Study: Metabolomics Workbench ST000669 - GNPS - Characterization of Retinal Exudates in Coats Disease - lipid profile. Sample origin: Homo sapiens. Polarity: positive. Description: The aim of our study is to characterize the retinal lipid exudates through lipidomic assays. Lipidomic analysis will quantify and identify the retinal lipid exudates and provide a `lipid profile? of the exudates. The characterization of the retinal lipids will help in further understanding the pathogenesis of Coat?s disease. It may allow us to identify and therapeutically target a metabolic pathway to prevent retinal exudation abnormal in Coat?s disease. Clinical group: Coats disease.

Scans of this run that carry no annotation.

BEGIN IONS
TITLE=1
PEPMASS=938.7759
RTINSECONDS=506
391.2832 100
548.5025 57
475.4158 29
419.3540 26
938.7621 19
149.0235 18
938.7899 17
392.2851 13
851.6774 12
279.1571 10
261.1495 9
834.6526 8
167.0701 7
851.6500 6
393.2886 6
880.6881 5
625.5264 5
167.0351 5
END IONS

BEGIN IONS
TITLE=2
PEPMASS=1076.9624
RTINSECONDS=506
548.4982 100
475.4138 52
419.3505 28
1076.9492 11
531.4728 10
686.5892 10
530.4755 9
529.4617 9
429.3730 9
824.6519 6
630.6229 5
529.4441 4
END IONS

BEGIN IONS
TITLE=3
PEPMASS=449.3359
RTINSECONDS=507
59.0623 100
449.3361 84
END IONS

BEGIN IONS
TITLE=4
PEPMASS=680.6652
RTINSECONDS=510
680.6646 100
663.4563 52
551.3259 24
607.3915 17
369.3545 17
59.0624 15
495.2648 11
385.3435 7
295.2270 6
575.5032 5
604.6107 4
607.3655 4
439.2054 4
407.3222 4
663.5750 3
645.5874 2
175.1455 2
295.2408 2
END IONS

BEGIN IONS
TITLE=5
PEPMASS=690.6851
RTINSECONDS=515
690.6841 100
59.0619 16
673.5762 10
341.3033 8
389.3010 5
655.5535 5
632.6281 3
575.5052 2
315.2674 2
655.5886 2
297.2633 2
673.5299 2
688.5029 1
369.3564 1
351.2982 1
149.1383 1
339.2885 1
315.2821 1
END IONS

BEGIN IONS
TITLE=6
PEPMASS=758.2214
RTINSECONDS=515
758.2197 100
281.0508 17
503.1068 15
429.0858 10
415.0309 7
355.0720 7
341.0230 6
184.0727 5
299.0650 4
341.0098 3
221.0868 3
207.0340 2
326.9643 2
295.1052 2
147.0691 2
267.0037 2
223.0607 1
400.9818 1
END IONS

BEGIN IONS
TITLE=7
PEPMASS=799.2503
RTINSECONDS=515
799.2469 100
184.0726 52
59.0657 11
783.5808 10
392.2920 9
391.2891 9
149.0256 8
392.2831 7
391.2802 7
185.0791 5
59.0611 4
280.1552 4
279.1568 4
392.2621 4
END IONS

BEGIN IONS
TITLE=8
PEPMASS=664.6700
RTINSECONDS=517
664.6678 100
370.3535 25
646.6318 20
369.3522 16
59.0619 10
647.5369 9
629.5270 9
646.5681 7
654.5952 6
552.3268 5
279.2864 4
400.3277 4
205.1970 2
59.0702 1
121.1018 1
END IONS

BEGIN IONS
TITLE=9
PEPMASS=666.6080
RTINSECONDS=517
648.6246 100
631.5627 94
666.6070 65
630.6221 38
264.2668 32
649.3016 31
367.3187 30
339.2910 29
369.3402 21
649.5770 20
365.3082 15
341.3068 15
551.4929 14
630.5852 8
618.6102 7
282.2762 7
252.2729 6
618.5841 4
END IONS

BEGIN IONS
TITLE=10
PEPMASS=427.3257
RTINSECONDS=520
427.3276 100
162.9442 14
418.3273 12
264.2656 10
149.0230 3
END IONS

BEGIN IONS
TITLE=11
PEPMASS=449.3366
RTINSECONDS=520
59.0616 100
449.3372 95
419.3412 25
END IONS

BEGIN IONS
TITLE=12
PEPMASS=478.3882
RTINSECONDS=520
88.1134 100
427.8286 63
478.3865 41
427.3274 22
265.2764 10
436.8394 4
418.3266 4
162.9473 3
428.3346 3
END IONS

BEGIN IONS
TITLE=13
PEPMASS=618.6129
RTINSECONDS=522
618.6086 100
264.2680 34
252.2714 14
600.6061 12
601.5049 7
250.2507 6
282.2770 5
600.5852 3
252.2598 2
601.4775 1
END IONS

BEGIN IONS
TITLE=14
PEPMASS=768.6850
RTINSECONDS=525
768.6760 100
88.1124 21
184.0714 5
495.3960 2
369.3487 2
709.4739 1
733.6083 1
627.5347 1
579.5174 1
627.5121 1
709.5294 1
751.6058 1
185.0764 1
89.1167 1
585.5172 1
766.2578 1
709.5031 1
59.0636 1
END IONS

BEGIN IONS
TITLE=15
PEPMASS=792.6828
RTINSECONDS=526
184.0732 100
734.5596 70
88.1125 49
491.3781 13
493.3582 12
369.3475 12
734.6052 8
733.5013 7
775.6334 5
677.5372 5
631.5568 5
493.3997 4
185.0744 4
369.3689 4
734.5081 3
111.0948 3
END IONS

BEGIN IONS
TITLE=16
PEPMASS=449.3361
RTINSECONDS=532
59.0621 100
449.3405 87
419.3434 17
240.0284 5
59.0845 4
END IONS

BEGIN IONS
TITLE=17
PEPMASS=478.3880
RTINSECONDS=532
88.1127 100
478.3841 40
427.8277 33
418.8264 8
427.3254 5
END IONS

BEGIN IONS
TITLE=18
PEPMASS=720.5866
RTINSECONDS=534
369.3499 100
184.0717 32
605.5455 19
579.5336 17
335.2213 12
703.5677 10
317.2142 8
703.5339 4
421.3681 4
161.1305 4
685.5623 4
685.5999 3
339.2896 3
END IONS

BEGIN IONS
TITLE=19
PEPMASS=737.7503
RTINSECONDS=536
737.7453 100
88.1132 41
59.0629 30
632.6318 28
720.5768 12
702.5746 10
264.2710 7
720.5093 7
650.6585 6
579.5381 6
650.6277 5
468.3664 5
384.3636 4
702.6174 3
369.3593 3
383.3622 2
END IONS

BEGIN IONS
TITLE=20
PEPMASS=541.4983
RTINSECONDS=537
430.3808 100
431.3836 42
165.0900 40
541.5030 22
429.3651 11
205.1162 4
164.0837 3
END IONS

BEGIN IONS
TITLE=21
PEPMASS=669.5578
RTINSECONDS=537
369.3517 100
669.5495 60
634.5812 49
301.2164 10
340.2928 10
370.3574 10
215.1817 9
339.2933 8
147.1155 7
652.5627 7
161.1327 6
301.1796 4
299.2679 4
285.2505 4
370.3248 4
367.3270 4
175.1441 3
88.1093 3
END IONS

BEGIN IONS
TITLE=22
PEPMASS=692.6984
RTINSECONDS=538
692.6995 100
59.0625 14
577.5114 11
657.5870 3
517.4508 3
517.4737 2
634.6625 1
675.5960 1
370.3451 1
368.3867 1
369.3432 1
634.6417 1
END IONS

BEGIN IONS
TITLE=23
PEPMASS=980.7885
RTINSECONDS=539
980.7872 100
627.5318 12
945.7432 10
603.5300 5
681.5026 4
963.7588 4
879.7001 4
663.4899 4
601.5178 3
927.7378 3
657.5071 3
963.7272 2
639.4982 2
625.5128 1
631.4936 1
641.5127 1
599.5010 1
653.5524 1
END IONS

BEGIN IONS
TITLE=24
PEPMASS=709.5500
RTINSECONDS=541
709.5452 100
386.3482 17
385.3440 13
59.0621 9
341.2101 9
368.3395 6
646.6367 6
632.6288 4
367.3263 2
323.2021 2
520.4247 2
369.3347 1
651.6422 1
215.1797 1
707.4541 1
135.1193 1
286.2558 1
189.1603 1
END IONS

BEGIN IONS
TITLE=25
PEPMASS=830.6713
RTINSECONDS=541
184.0730 100
689.6424 58
812.7005 12
185.0753 11
638.6260 4
END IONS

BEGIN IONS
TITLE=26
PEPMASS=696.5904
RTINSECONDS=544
369.3512 100
696.5853 55
293.2107 14
311.2221 13
679.5610 5
147.1182 3
END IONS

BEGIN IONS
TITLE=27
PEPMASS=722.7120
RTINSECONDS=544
722.7115 100
369.3514 49
59.0621 15
705.4827 9
370.3513 7
705.5809 7
319.2296 6
88.1130 6
337.2373 5
371.3520 4
687.6161 4
687.5731 3
635.6432 3
705.5188 3
646.6647 2
398.2777 2
184.0688 2
287.2722 2
END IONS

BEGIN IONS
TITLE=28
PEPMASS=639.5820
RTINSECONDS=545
639.5810 100
59.0623 16
283.1059 11
430.3787 10
621.6398 9
581.2295 6
622.3109 5
241.0976 4
369.3540 2
295.1109 2
284.2880 2
385.3437 2
240.0896 2
581.2680 1
133.0973 1
END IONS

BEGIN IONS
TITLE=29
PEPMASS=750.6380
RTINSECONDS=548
369.3507 100
750.6461 51
715.5930 13
733.5983 7
88.1122 7
370.3575 5
287.2687 4
END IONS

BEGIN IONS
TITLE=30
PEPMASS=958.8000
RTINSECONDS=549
958.8041 100
641.5076 11
923.7755 11
577.5146 8
941.7209 8
603.5326 6
905.7610 5
605.5419 5
623.5032 4
667.5290 4
871.6990 4
604.5292 3
559.4356 2
823.6628 2
639.5037 2
658.5032 2
643.5233 2
505.3926 2
END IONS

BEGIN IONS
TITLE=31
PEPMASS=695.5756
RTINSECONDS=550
695.5857 100
580.5406 37
369.3501 33
640.6194 18
360.3517 9
327.2365 5
370.3602 4
309.2404 2
367.3426 2
660.5968 2
677.6541 2
59.0612 2
135.1205 2
149.1314 2
161.1302 2
327.2576 1
580.4882 1
408.2585 1
END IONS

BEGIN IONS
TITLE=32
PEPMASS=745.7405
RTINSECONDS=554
745.7408 100
88.1128 91
184.0737 5
370.3550 4
END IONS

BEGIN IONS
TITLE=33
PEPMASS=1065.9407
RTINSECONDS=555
391.2838 100
640.6251 73
675.6639 28
1065.9357 24
149.0232 14
279.1586 7
360.3504 4
658.6365 4
167.0332 4
408.3096 4
261.1488 4
END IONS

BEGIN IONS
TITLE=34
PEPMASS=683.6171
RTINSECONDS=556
370.3542 100
369.3508 65
683.6245 38
648.5750 34
368.3382 26
367.3340 18
279.2318 3
END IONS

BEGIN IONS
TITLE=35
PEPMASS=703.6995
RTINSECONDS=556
184.0727 100
703.6975 90
686.5375 19
369.3458 16
685.5482 11
370.3575 10
317.2065 3
701.3395 3
385.3518 3
END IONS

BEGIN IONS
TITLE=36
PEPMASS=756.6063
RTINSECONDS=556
756.5999 100
696.5835 20
337.2417 12
739.6697 4
721.6404 3
355.2475 3
739.6226 3
397.2863 2
389.3025 2
573.4919 1
427.3438 1
369.3517 1
697.4548 1
360.3545 1
696.6294 1
551.4966 1
397.3016 1
714.5959 1
END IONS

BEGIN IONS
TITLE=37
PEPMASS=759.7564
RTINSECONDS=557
184.0731 100
102.1287 97
759.7568 44
699.5895 11
185.0675 8
337.2247 6
696.5959 6
337.2438 4
END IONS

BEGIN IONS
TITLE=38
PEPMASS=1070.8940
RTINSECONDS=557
1070.8862 100
413.2649 87
680.6171 79
663.5668 3
663.4412 3
391.2831 3
END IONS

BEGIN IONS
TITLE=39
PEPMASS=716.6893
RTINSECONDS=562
716.6901 100
59.0627 37
681.5671 2
601.5286 2
184.0756 2
END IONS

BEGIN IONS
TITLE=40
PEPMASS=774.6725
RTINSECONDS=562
774.6727 100
88.1125 13
756.7234 11
184.0707 4
262.2534 2
264.2663 2
502.4904 1
500.4855 1
772.2335 1
757.6475 1
369.3529 1
518.5030 1
236.2349 1
280.2632 1
END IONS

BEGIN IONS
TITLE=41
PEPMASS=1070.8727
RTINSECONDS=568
663.5684 100
369.3514 65
295.2262 46
1070.8741 31
680.5996 17
277.2154 9
413.2674 4
END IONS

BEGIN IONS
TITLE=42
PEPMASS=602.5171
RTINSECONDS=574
88.1131 100
602.5089 96
212.1196 67
195.1155 6
END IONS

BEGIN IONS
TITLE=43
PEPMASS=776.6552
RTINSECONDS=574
758.7335 100
502.4976 23
264.2678 21
88.1119 15
575.4985 4
END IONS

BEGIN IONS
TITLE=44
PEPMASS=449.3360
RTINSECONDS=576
59.0624 100
449.3334 86
END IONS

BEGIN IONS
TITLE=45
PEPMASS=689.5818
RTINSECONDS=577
689.5774 100
369.3512 40
321.2420 15
205.1581 4
407.3272 3
303.2316 2
305.2405 2
371.3566 2
320.2291 2
257.2257 1
273.2610 1
147.1132 1
259.2441 1
END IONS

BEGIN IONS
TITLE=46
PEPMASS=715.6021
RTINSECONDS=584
715.5944 100
369.3526 36
347.2587 15
600.4918 5
329.2503 4
397.3738 3
345.2451 3
189.1625 2
175.1427 2
257.2295 2
370.3568 1
161.1350 1
177.1658 1
135.1161 1
END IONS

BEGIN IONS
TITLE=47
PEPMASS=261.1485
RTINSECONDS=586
98.9751 100
99.9831 66
140.0008 55
244.1236 37
160.0001 27
159.0364 25
158.9988 25
141.0042 19
160.0320 15
261.1490 13
201.0555 11
177.0061 10
200.0612 6
160.0419 5
124.0229 4
END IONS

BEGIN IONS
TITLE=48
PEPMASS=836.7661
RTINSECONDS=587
836.7592 100
88.1130 22
577.5161 14
549.4886 6
819.7137 4
605.5468 3
735.5728 3
184.0715 3
777.5919 3
523.4681 3
551.5138 2
818.7206 2
429.3735 2
653.5466 1
165.0890 1
777.6106 1
88.0753 1
749.6213 1
END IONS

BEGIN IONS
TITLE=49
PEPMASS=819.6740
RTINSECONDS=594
522.4575 100
602.5201 71
520.4421 60
546.4581 51
574.4886 46
548.4735 40
521.4517 37
519.4392 36
576.5037 34
802.6968 27
545.4518 26
601.5118 24
573.4849 22
547.4688 18
524.4728 16
575.5013 11
523.4669 9
604.5350 8
END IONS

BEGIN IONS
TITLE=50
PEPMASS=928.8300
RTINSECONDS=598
928.8232 100
102.1285 34
911.7231 9
573.4802 6
599.4979 2
911.7867 2
893.7814 2
575.4979 2
869.6396 1
817.5234 1
893.6411 1
593.2654 1
847.5546 1
835.5187 1
925.7418 1
88.1136 1
599.4768 1
863.5901 1
END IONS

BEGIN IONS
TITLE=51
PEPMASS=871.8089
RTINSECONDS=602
574.4886 100
854.7283 83
576.5043 82
598.4887 73
573.4861 51
600.5042 45
575.5019 45
597.4861 33
599.5012 19
572.4722 18
836.7135 14
571.4682 10
602.5189 9
261.2210 7
548.4737 7
626.5182 6
550.4871 5
601.5154 4
END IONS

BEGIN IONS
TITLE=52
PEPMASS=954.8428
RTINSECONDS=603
954.8390 100
102.1287 33
625.5116 12
649.5161 5
623.5047 4
623.4791 3
847.5078 2
929.7396 2
597.4868 2
601.5182 2
937.8099 2
946.7949 2
337.2702 2
951.7226 2
88.1142 2
627.5225 1
937.7597 1
867.6812 1
END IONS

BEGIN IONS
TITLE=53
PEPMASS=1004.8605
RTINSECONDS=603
1004.8542 100
102.1282 30
675.5362 8
651.5295 7
673.5262 2
996.7988 2
647.4952 2
88.1157 1
1001.5808 1
987.8049 1
969.8116 1
699.5312 1
END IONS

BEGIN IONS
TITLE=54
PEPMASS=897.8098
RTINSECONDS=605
600.5033 100
880.7411 84
599.4995 53
602.5186 43
598.4882 40
576.5027 28
626.5175 24
597.4860 21
601.5155 21
574.4860 19
575.4996 15
573.4835 11
625.5153 10
862.7292 10
624.5034 9
548.4719 5
652.5310 5
894.9008 4
END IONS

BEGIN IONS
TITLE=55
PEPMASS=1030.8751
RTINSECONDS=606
1030.8684 100
102.1281 30
935.5463 4
953.5490 3
995.6386 3
953.5828 1
851.5219 1
1027.5811 1
965.5958 1
END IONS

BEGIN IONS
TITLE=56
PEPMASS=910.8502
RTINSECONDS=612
892.8420 100
589.5159 85
893.7542 69
613.5173 46
587.5035 44
625.5133 41
651.5317 37
561.4821 24
611.4976 22
563.5021 20
612.6079 16
264.2669 14
623.5026 12
575.4998 9
287.2379 9
610.5894 7
339.2878 7
599.4996 7
END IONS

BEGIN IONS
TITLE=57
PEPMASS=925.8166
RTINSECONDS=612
908.7655 100
603.5229 94
602.5195 81
604.5269 77
628.5325 47
601.5101 45
626.5181 43
627.5243 33
625.5126 26
600.5007 21
651.5214 16
652.5239 15
429.3716 14
430.3742 13
890.7600 9
599.5002 8
605.5357 8
624.5058 7
END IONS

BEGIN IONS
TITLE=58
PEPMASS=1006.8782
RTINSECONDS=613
1006.8744 100
102.1280 32
653.5364 3
649.4778 2
677.5168 1
699.5338 1
677.5436 1
651.5200 1
END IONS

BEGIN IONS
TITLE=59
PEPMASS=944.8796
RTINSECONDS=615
88.1135 100
623.5005 38
102.1283 37
599.5045 34
89.1168 19
857.7221 11
313.2805 8
927.7487 7
671.5107 7
941.8091 7
116.1459 4
927.7170 4
269.2240 3
603.5327 3
445.3649 3
END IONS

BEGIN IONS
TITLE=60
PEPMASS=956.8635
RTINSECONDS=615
956.8567 100
102.1288 38
939.7623 3
88.1138 2
939.7311 2
END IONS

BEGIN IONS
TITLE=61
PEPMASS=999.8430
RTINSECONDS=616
654.5516 100
982.7893 73
653.5469 55
678.5515 48
650.5193 42
700.5349 27
677.5464 25
652.5369 24
649.5175 23
676.5329 23
651.5330 12
675.5319 9
699.5336 9
996.6043 6
311.2365 6
702.5547 6
964.7825 5
339.2888 5
END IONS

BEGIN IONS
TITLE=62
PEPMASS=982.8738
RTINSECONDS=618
982.8712 100
102.1281 37
END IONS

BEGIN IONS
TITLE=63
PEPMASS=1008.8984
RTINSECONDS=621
1008.8856 100
102.1278 36
603.5257 5
625.5142 4
601.5092 3
627.5319 3
575.4975 2
907.7441 2
874.7827 1
339.2871 1
END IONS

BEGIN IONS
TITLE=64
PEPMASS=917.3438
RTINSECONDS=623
917.3372 100
612.8801 99
613.8878 70
611.8752 12
614.8918 7
END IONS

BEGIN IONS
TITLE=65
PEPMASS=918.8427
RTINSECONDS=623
613.8885 100
614.8933 24
918.8371 16
612.8826 8
88.1128 4
END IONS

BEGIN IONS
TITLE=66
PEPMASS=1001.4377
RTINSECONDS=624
1001.4319 100
102.1280 30
984.8065 28
651.5312 21
652.5350 20
654.5500 14
653.5468 13
655.5603 13
656.5677 12
680.5650 12
679.5615 11
677.5459 9
983.7998 9
678.5494 9
702.5455 6
701.5452 5
704.5650 5
703.5609 3
END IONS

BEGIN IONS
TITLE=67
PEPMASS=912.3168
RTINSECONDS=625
912.3104 100
608.8569 26
609.8635 25
607.8509 23
610.8683 17
611.8762 11
612.8819 8
613.8912 3
591.5313 2
606.8458 2
625.5173 2
895.7668 2
613.5176 1
894.8656 1
563.5018 1
589.5235 1
615.5252 1
END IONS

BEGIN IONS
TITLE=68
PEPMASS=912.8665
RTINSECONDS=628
591.5325 100
895.7688 45
894.8558 43
613.5154 26
625.5146 23
589.5210 19
615.5321 14
627.5242 13
639.5342 13
563.4992 12
608.8592 11
599.5004 9
287.2362 9
610.8719 8
609.8687 7
877.7598 6
264.2678 6
653.5516 6
END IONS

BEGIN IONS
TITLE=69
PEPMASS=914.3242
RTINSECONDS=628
914.3192 100
610.8703 32
611.8764 22
609.8632 22
612.8840 13
613.8912 5
608.8557 3
895.8667 2
592.5384 1
614.9001 1
END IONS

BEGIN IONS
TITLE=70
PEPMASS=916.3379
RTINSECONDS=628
916.3324 100
611.8755 55
612.8820 48
613.8859 19
610.8672 5
614.8904 2
END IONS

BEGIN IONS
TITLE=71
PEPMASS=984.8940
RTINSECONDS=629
984.8864 100
102.1279 37
627.5293 4
967.7968 2
653.5372 2
677.5434 2
655.5552 2
701.5380 2
981.7114 2
663.5735 1
88.1127 1
637.5635 1
END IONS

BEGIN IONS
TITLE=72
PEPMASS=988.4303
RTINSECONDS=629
988.4205 100
88.1128 17
643.5530 1
641.5550 1
701.5322 1
675.5374 1
905.7454 1
667.5744 1
89.1161 1
639.5276 1
929.7051 1
906.7444 1
971.7856 1
971.8394 1
END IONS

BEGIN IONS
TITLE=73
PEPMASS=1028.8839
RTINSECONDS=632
1011.8312 100
679.5624 95
651.5318 36
703.5623 28
705.5797 26
681.5807 21
707.5939 20
731.5963 18
677.5496 16
729.5800 15
653.5471 12
315.2689 9
701.5493 7
993.8250 6
678.5540 5
END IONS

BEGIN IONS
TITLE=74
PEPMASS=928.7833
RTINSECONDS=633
911.7929 100
629.5385 83
628.5342 64
605.5421 45
606.5504 43
607.5544 43
627.5242 39
604.5359 33
655.5517 33
578.5195 32
579.5209 29
654.5454 23
603.5256 22
626.5179 20
631.5574 14
577.5162 13
893.7859 12
630.5519 12
END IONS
